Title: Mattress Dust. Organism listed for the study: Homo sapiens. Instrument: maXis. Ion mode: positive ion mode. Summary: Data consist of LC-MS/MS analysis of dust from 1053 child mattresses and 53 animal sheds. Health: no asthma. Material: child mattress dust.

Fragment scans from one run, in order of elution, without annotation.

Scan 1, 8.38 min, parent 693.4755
- 693.476, 100

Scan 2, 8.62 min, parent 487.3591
- 485.372, 4
- 487.359, 100

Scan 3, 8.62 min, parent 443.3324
- 296.328, 5
- 309.283, 5
- 443.333, 100

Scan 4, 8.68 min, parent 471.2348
- 142.937, 17
- 311.293, 22
- 391.279, 6
- 471.237, 100

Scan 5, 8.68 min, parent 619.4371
- 619.439, 100

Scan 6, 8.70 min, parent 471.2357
- 142.938, 24
- 165.089, 5
- 311.300, 13
- 471.234, 100

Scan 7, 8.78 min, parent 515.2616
- 142.937, 8
- 395.310, 6
- 435.305, 6
- 513.349, 5
- 515.261, 100

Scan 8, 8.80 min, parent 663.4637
- 661.476, 2
- 663.465, 100

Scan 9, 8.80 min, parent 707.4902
- 706.438, 3
- 707.491, 100

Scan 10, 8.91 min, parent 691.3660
- 200.092, 5
- 571.428, 8
- 691.367, 100

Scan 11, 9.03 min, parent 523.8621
- 133.088, 100
- 144.076, 47
- 177.114, 74

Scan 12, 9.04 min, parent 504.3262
- 166.084, 6
- 177.112, 4
- 375.197, 3
- 501.825, 4
- 504.327, 100
